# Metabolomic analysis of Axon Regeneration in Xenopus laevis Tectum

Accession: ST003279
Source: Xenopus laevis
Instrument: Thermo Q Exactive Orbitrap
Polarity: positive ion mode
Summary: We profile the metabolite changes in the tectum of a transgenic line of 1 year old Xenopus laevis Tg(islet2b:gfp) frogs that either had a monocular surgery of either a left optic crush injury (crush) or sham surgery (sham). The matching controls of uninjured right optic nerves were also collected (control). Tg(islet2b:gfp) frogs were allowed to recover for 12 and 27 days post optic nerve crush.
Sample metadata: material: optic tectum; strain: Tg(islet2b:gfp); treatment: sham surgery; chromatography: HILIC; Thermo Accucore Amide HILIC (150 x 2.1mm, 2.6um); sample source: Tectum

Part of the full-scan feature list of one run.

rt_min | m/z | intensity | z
1.48 | 631.299 | 1.3e6 | 1
1.48 | 312.289 | 1.3e6 | -
1.48 | 141.138 | 1.2e6 | -
1.48 | 437.235 | 1.2e6 | 1
1.48 | 444.331 | 1.2e6 | 1
1.48 | 318.278 | 1.2e6 | 1
1.48 | 520.331 | 1.2e6 | 1
1.48 | 314.304 | 1.2e6 | -
1.48 | 268.211 | 1.2e6 | -
1.48 | 87.092 | 1.2e6 | -
1.48 | 526.430 | 1.2e6 | 1
1.48 | 482.404 | 1.2e6 | 1
1.48 | 116.107 | 1.2e6 | -
1.48 | 81.045 | 1.2e6 | -
1.48 | 153.138 | 1.1e6 | -
1.48 | 587.273 | 1.1e6 | -
1.48 | 132.003 | 1.1e6 | -
1.48 | 348.325 | 1.1e6 | -
1.48 | 372.258 | 1.1e6 | 1
1.48 | 111.092 | 1.1e6 | -
1.48 | 478.292 | 1.1e6 | -
1.48 | 123.079 | 1.1e6 | -
1.48 | 454.373 | 1.1e6 | -
1.48 | 283.174 | 1.0e6 | -
1.48 | 356.315 | 1.0e6 | -
1.48 | 270.278 | 1.0e6 | -
1.48 | 324.150 | 9.9e5 | -
1.48 | 641.364 | 9.9e5 | 1
1.48 | 493.312 | 9.8e5 | -
1.48 | 132.102 | 9.8e5 | -
1.48 | 313.320 | 9.8e5 | -
1.48 | 698.422 | 9.6e5 | 1
1.48 | 366.291 | 9.3e5 | -
1.48 | 208.117 | 9.2e5 | -
1.48 | 509.286 | 9.1e5 | -
1.48 | 537.338 | 9.1e5 | -
1.48 | 438.378 | 9.1e5 | -
1.48 | 708.488 | 8.8e5 | 1
1.48 | 675.326 | 8.8e5 | -
1.48 | 440.357 | 8.7e5 | -
1.48 | 468.388 | 8.7e5 | -
1.48 | 100.112 | 8.6e5 | -
1.48 | 512.414 | 8.3e5 | 1
1.48 | 240.180 | 8.2e5 | -
1.48 | 242.284 | 8.2e5 | -
1.48 | 277.113 | 8.1e5 | -
1.48 | 119.118 | 8.1e5 | -
1.48 | 498.399 | 8.0e5 | -
1.48 | 483.164 | 8.0e5 | -
1.48 | 497.235 | 7.9e5 | -
1.48 | 543.247 | 7.9e5 | -
1.48 | 299.121 | 7.8e5 | -
1.48 | 368.424 | 7.6e5 | -
1.48 | 416.227 | 7.6e5 | -
1.48 | 251.185 | 7.5e5 | -
1.48 | 424.362 | 7.5e5 | -
1.48 | 299.305 | 7.3e5 | -
1.48 | 394.352 | 7.3e5 | -
1.48 | 285.327 | 7.3e5 | -
1.48 | 179.063 | 7.2e5 | -
1.48 | 708.510 | 7.2e5 | 1
1.48 | 410.346 | 7.0e5 | 1
1.48 | 564.357 | 6.9e5 | 1
1.48 | 742.448 | 6.9e5 | 1
1.48 | 173.107 | 6.8e5 | -
1.48 | 527.273 | 6.8e5 | -
1.48 | 786.475 | 6.8e5 | 1
1.48 | 556.440 | 6.7e5 | 1
1.48 | 285.289 | 6.6e5 | -
1.48 | 483.247 | 6.5e5 | -
1.48 | 416.284 | 6.4e5 | -
1.48 | 338.260 | 6.4e5 | -
1.48 | 449.286 | 6.4e5 | -
1.48 | 487.359 | 6.3e5 | -
1.48 | 429.318 | 6.3e5 | -
1.48 | 271.274 | 6.3e5 | -
1.48 | 258.278 | 6.2e5 | -
1.48 | 614.482 | 6.1e5 | 1
1.48 | 484.383 | 5.9e5 | -
1.48 | 215.125 | 5.8e5 | -
1.48 | 459.328 | 5.8e5 | -
1.48 | 719.351 | 5.8e5 | -
1.48 | 570.456 | 5.7e5 | 1
1.48 | 453.166 | 5.7e5 | -
1.48 | 160.133 | 5.6e5 | -
1.48 | 528.409 | 5.6e5 | -
1.48 | 680.478 | 5.5e5 | 1
1.48 | 503.333 | 5.5e5 | 1
1.48 | 473.344 | 5.4e5 | -
1.48 | 91.054 | 5.4e5 | -
1.48 | 396.331 | 5.4e5 | -
1.48 | 659.581 | 5.4e5 | -
1.48 | 146.980 | 5.4e5 | -
1.48 | 481.261 | 5.2e5 | -
1.48 | 586.451 | 5.1e5 | -
1.48 | 542.425 | 5.1e5 | -
1.48 | 581.365 | 5.1e5 | -
1.48 | 330.314 | 5.0e5 | -
1.48 | 399.249 | 5.0e5 | 1
1.48 | 374.340 | 5.0e5 | -
1.48 | 130.159 | 5.0e5 | -
1.48 | 202.180 | 5.0e5 | -
1.48 | 228.232 | 4.9e5 | -
1.48 | 312.362 | 4.9e5 | -
1.48 | 571.299 | 4.9e5 | -
1.48 | 121.974 | 4.9e5 | -
1.48 | 400.305 | 4.8e5 | -
1.48 | 460.310 | 4.7e5 | -
1.48 | 608.383 | 4.7e5 | -
1.48 | 541.261 | 4.7e5 | -
1.48 | 472.274 | 4.6e5 | -
1.48 | 71.082 | 4.5e5 | -
1.48 | 615.325 | 4.5e5 | -
1.48 | 337.145 | 4.5e5 | -
1.48 | 600.466 | 4.4e5 | -
1.48 | 625.390 | 4.4e5 | -
1.48 | 313.198 | 4.4e5 | -
1.48 | 752.514 | 4.4e5 | -
1.48 | 308.242 | 4.4e5 | -
1.48 | 434.265 | 4.3e5 | -
1.48 | 366.320 | 4.3e5 | -
1.48 | 352.181 | 4.3e5 | -
1.48 | 204.059 | 4.2e5 | -
1.48 | 371.091 | 4.2e5 | -
1.48 | 270.315 | 4.1e5 | -
1.48 | 540.424 | 4.1e5 | -
1.48 | 272.294 | 4.0e5 | -
1.48 | 158.154 | 4.0e5 | -
1.48 | 644.493 | 3.9e5 | -
1.48 | 658.508 | 3.9e5 | -
1.48 | 526.357 | 3.8e5 | -
1.48 | 150.127 | 3.8e5 | -
1.48 | 616.462 | 3.7e5 | -
1.48 | 387.086 | 3.7e5 | -
1.48 | 231.127 | 3.6e5 | -
1.48 | 572.435 | 3.5e5 | -
1.48 | 479.358 | 3.5e5 | -
1.48 | 342.101 | 3.4e5 | -
1.48 | 702.534 | 3.4e5 | -
1.48 | 480.289 | 3.3e5 | -
1.48 | 458.144 | 3.3e5 | -
1.48 | 213.138 | 3.3e5 | -
1.48 | 659.351 | 3.3e5 | -
1.48 | 331.208 | 3.2e5 | -
1.48 | 114.128 | 3.2e5 | -
1.48 | 327.072 | 3.2e5 | -
1.48 | 352.305 | 3.1e5 | -
1.48 | 630.477 | 3.1e5 | -
1.48 | 669.416 | 3.1e5 | -
1.48 | 796.540 | 3.0e5 | -
1.48 | 334.286 | 2.9e5 | -
1.48 | 114.066 | 2.8e5 | -
1.48 | 97.076 | 2.7e5 | -
1.48 | 276.268 | 2.7e5 | -
1.48 | 296.242 | 2.7e5 | -
1.48 | 807.403 | 2.7e5 | -
1.48 | 439.221 | 2.6e5 | -
1.48 | 408.367 | 2.5e5 | -
1.48 | 327.200 | 2.4e5 | -
1.48 | 350.325 | 2.4e5 | -
1.48 | 867.523 | 2.3e5 | -
1.48 | 740.433 | 2.3e5 | -
1.48 | 449.347 | 2.3e5 | -
1.48 | 428.248 | 2.3e5 | -
1.48 | 473.263 | 2.3e5 | -
1.48 | 540.372 | 2.3e5 | -
1.48 | 452.393 | 2.2e5 | -
1.48 | 148.096 | 2.2e5 | -
1.48 | 270.190 | 2.2e5 | -
1.48 | 115.123 | 2.1e5 | -
1.48 | 652.409 | 2.1e5 | -
1.48 | 391.192 | 2.1e5 | -
1.48 | 87.707 | 2.1e5 | -
1.48 | 525.286 | 2.0e5 | -
1.48 | 946.774 | 2.0e5 | -
1.48 | 389.177 | 2.0e5 | -
1.48 | 560.326 | 2.0e5 | -
1.48 | 384.222 | 1.9e5 | -
1.48 | 699.537 | 1.9e5 | -
1.48 | 516.388 | 1.9e5 | -
1.48 | 230.247 | 1.8e5 | -
1.65 | 576.409 | 1.3e6 | 1
1.65 | 100.112 | 1.3e6 | -
1.65 | 620.435 | 1.3e6 | 1
1.65 | 239.148 | 1.2e6 | 1
1.65 | 610.370 | 1.2e6 | 1
1.65 | 566.344 | 1.2e6 | 1
1.65 | 409.182 | 1.2e6 | 1
1.65 | 125.107 | 1.2e6 | -
1.65 | 328.232 | 1.2e6 | 1
1.65 | 488.357 | 1.2e6 | 1
1.65 | 118.086 | 1.2e6 | -
1.65 | 346.309 | 1.2e6 | 1
1.65 | 462.348 | 1.1e6 | 1
1.65 | 263.088 | 1.1e6 | 1
1.65 | 106.046 | 1.1e6 | -
1.65 | 353.144 | 1.1e6 | 1
1.65 | 111.092 | 1.1e6 | -
1.65 | 393.208 | 1.1e6 | 1
1.65 | 139.123 | 1.1e6 | -
1.65 | 273.166 | 1.1e6 | 1
1.65 | 324.150 | 1.0e6 | 1
1.65 | 654.396 | 9.9e5 | 1
1.65 | 453.208 | 9.7e5 | 1
1.65 | 314.304 | 9.4e5 | 1
1.65 | 69.045 | 9.3e5 | -
1.65 | 698.422 | 9.2e5 | 1
1.65 | 228.268 | 9.2e5 | 1
1.65 | 132.003 | 9.1e5 | -
1.65 | 522.318 | 8.9e5 | 1
1.65 | 155.144 | 8.5e5 | -
1.65 | 437.235 | 8.2e5 | 1
1.65 | 664.461 | 8.1e5 | 1
1.65 | 368.351 | 8.1e5 | -
1.65 | 195.122 | 7.9e5 | -
1.65 | 318.278 | 7.9e5 | 1
1.65 | 240.180 | 7.7e5 | -
1.65 | 393.285 | 7.5e5 | 1
1.65 | 340.320 | 7.3e5 | 1
1.65 | 123.055 | 7.3e5 | -
1.65 | 116.107 | 7.2e5 | -
1.65 | 326.377 | 7.2e5 | 1
1.65 | 497.235 | 7.2e5 | 1
1.65 | 220.090 | 7.1e5 | -
1.65 | 460.268 | 6.9e5 | 1
1.65 | 444.331 | 6.6e5 | 1
1.65 | 421.316 | 6.6e5 | -
1.65 | 478.292 | 6.6e5 | 1
1.65 | 268.211 | 6.5e5 | -
1.65 | 312.289 | 6.5e5 | -
1.65 | 208.117 | 6.3e5 | -
1.65 | 597.338 | 6.3e5 | 1
1.65 | 81.988 | 6.3e5 | -
1.65 | 153.138 | 6.2e5 | -
1.65 | 313.320 | 6.2e5 | -
1.65 | 372.258 | 6.0e5 | -
1.65 | 468.440 | 5.9e5 | 1
1.65 | 631.299 | 5.9e5 | 1
1.65 | 564.357 | 5.9e5 | 1
1.65 | 708.488 | 5.9e5 | 1
1.65 | 553.312 | 5.8e5 | 1
1.65 | 587.273 | 5.7e5 | 1
1.65 | 270.278 | 5.5e5 | -
1.65 | 141.138 | 5.5e5 | -
1.65 | 416.227 | 5.5e5 | 1
1.65 | 119.118 | 5.4e5 | -
1.65 | 277.113 | 5.4e5 | -
1.65 | 348.325 | 5.2e5 | 1
1.65 | 132.102 | 5.2e5 | -
1.65 | 215.125 | 5.2e5 | -
1.65 | 481.261 | 5.2e5 | -
1.65 | 641.365 | 5.2e5 | 1
1.65 | 675.326 | 5.0e5 | 1
1.65 | 144.982 | 5.0e5 | -
1.65 | 296.294 | 5.0e5 | -
1.65 | 308.242 | 4.9e5 | -
1.65 | 242.284 | 4.7e5 | -
1.65 | 493.312 | 4.7e5 | -
1.65 | 90.977 | 4.6e5 | -
1.65 | 742.448 | 4.6e5 | 1
1.65 | 430.242 | 4.6e5 | 1
1.65 | 251.185 | 4.6e5 | -
1.65 | 366.291 | 4.4e5 | 1
1.65 | 233.078 | 4.3e5 | -
1.65 | 271.274 | 4.2e5 | -
1.65 | 352.181 | 4.2e5 | -
1.65 | 570.456 | 4.1e5 | 1
1.65 | 130.159 | 4.1e5 | -
1.65 | 285.289 | 4.1e5 | -
1.65 | 438.378 | 4.1e5 | 1
1.65 | 285.327 | 4.1e5 | -
1.65 | 356.315 | 4.0e5 | -
1.65 | 196.206 | 4.0e5 | -
1.65 | 543.247 | 3.9e5 | -
1.65 | 482.404 | 3.9e5 | 1
1.65 | 97.076 | 3.9e5 | -
1.65 | 498.398 | 3.9e5 | -
1.65 | 786.475 | 3.9e5 | 1
1.65 | 368.424 | 3.9e5 | -
1.65 | 370.367 | 3.7e5 | -
1.65 | 454.373 | 3.7e5 | -
1.65 | 527.273 | 3.7e5 | -
1.65 | 526.430 | 3.6e5 | 1
1.65 | 468.388 | 3.6e5 | -
1.65 | 101.108 | 3.5e5 | -
1.65 | 121.974 | 3.5e5 | -
1.65 | 299.305 | 3.5e5 | -
1.65 | 182.190 | 3.5e5 | -
1.65 | 270.315 | 3.4e5 | -
1.65 | 410.347 | 3.4e5 | -
1.65 | 258.278 | 3.4e5 | -
1.65 | 337.145 | 3.4e5 | -
1.65 | 398.240 | 3.4e5 | -
1.65 | 685.391 | 3.4e5 | 1
1.65 | 114.066 | 3.3e5 | -
1.65 | 338.260 | 3.3e5 | 1
1.65 | 509.286 | 3.3e5 | -
1.65 | 416.284 | 3.2e5 | -
1.65 | 140.068 | 3.2e5 | -
1.65 | 127.123 | 3.2e5 | -
1.65 | 512.414 | 3.1e5 | -
1.65 | 82.053 | 3.1e5 | -
1.65 | 752.514 | 3.0e5 | 1
1.65 | 202.180 | 3.0e5 | -
1.65 | 708.509 | 3.0e5 | 1
1.65 | 283.174 | 3.0e5 | -
1.65 | 91.054 | 3.0e5 | -
1.65 | 97.040 | 3.0e5 | -
1.65 | 542.425 | 2.9e5 | -
1.65 | 477.342 | 2.9e5 | -
1.65 | 537.338 | 2.9e5 | -
1.65 | 114.128 | 2.8e5 | -
1.65 | 460.310 | 2.8e5 | -
1.65 | 150.127 | 2.8e5 | -
1.65 | 680.479 | 2.8e5 | 1
1.65 | 108.081 | 2.7e5 | -
1.65 | 394.352 | 2.7e5 | -
1.65 | 443.333 | 2.7e5 | -
1.65 | 615.326 | 2.7e5 | -
1.65 | 483.247 | 2.7e5 | -
1.65 | 571.300 | 2.6e5 | -
1.65 | 541.261 | 2.6e5 | -
1.65 | 156.042 | 2.6e5 | -
1.65 | 302.283 | 2.6e5 | -
1.65 | 313.198 | 2.6e5 | -
1.65 | 484.383 | 2.5e5 | -
1.65 | 121.016 | 2.5e5 | -
1.65 | 525.287 | 2.5e5 | -
1.65 | 173.107 | 2.5e5 | -
1.65 | 483.164 | 2.5e5 | -
1.65 | 449.286 | 2.5e5 | -
1.65 | 330.315 | 2.4e5 | -
1.65 | 614.482 | 2.4e5 | -
1.65 | 608.383 | 2.4e5 | -
1.65 | 719.352 | 2.4e5 | -
1.65 | 168.065 | 2.4e5 | -
1.65 | 659.582 | 2.4e5 | -
1.65 | 188.164 | 2.4e5 | -
1.65 | 296.242 | 2.4e5 | -
1.65 | 581.365 | 2.4e5 | -
1.65 | 106.086 | 2.3e5 | -
1.65 | 424.362 | 2.3e5 | -
1.65 | 371.091 | 2.2e5 | -
1.65 | 400.305 | 2.2e5 | -
1.65 | 556.441 | 2.2e5 | -
1.65 | 173.078 | 2.2e5 | -
1.65 | 179.063 | 2.2e5 | -
1.65 | 528.409 | 2.2e5 | -
1.65 | 380.336 | 2.2e5 | -
1.65 | 434.265 | 2.2e5 | -
1.65 | 396.331 | 2.2e5 | -
1.65 | 165.138 | 2.2e5 | -
1.65 | 230.247 | 2.2e5 | -
1.65 | 516.388 | 2.2e5 | -
1.65 | 129.139 | 2.2e5 | -
1.65 | 763.378 | 2.2e5 | -
1.65 | 374.341 | 2.1e5 | -
1.65 | 250.201 | 2.1e5 | -
1.65 | 299.121 | 2.1e5 | -
1.65 | 449.348 | 2.1e5 | -
1.65 | 586.451 | 2.1e5 | -
1.65 | 172.979 | 2.1e5 | -
1.65 | 289.140 | 2.1e5 | -
1.65 | 155.154 | 2.0e5 | -
1.65 | 462.241 | 2.0e5 | -
1.65 | 604.352 | 2.0e5 | -
1.65 | 158.154 | 2.0e5 | -
1.65 | 474.268 | 2.0e5 | -
1.65 | 146.980 | 2.0e5 | -
1.65 | 499.221 | 1.9e5 | -
1.65 | 71.082 | 1.9e5 | -
1.65 | 516.301 | 1.9e5 | -
1.65 | 600.467 | 1.9e5 | -
1.65 | 90.092 | 1.9e5 | -
1.65 | 222.169 | 1.9e5 | -
1.65 | 487.359 | 1.9e5 | -
1.65 | 440.357 | 1.9e5 | -
1.65 | 465.260 | 1.9e5 | -
1.65 | 160.133 | 1.9e5 | -
1.65 | 729.417 | 1.9e5 | -
1.65 | 136.112 | 1.8e5 | -
1.65 | 312.362 | 1.8e5 | -
1.65 | 453.166 | 1.8e5 | -
1.65 | 280.299 | 1.8e5 | -
1.65 | 117.102 | 1.8e5 | -
1.65 | 242.247 | 1.8e5 | -
1.65 | 174.149 | 1.8e5 | -
1.65 | 479.358 | 1.8e5 | -
1.65 | 169.169 | 1.8e5 | -
1.65 | 560.326 | 1.8e5 | -
1.65 | 193.181 | 1.8e5 | -
1.65 | 399.250 | 1.8e5 | -
1.65 | 195.149 | 1.7e5 | -
1.65 | 658.508 | 1.7e5 | -
1.65 | 137.046 | 1.7e5 | -
1.65 | 331.208 | 1.7e5 | -
1.65 | 301.074 | 1.7e5 | -
1.65 | 276.268 | 1.7e5 | -
1.65 | 326.253 | 1.7e5 | -
1.65 | 414.214 | 1.7e5 | -
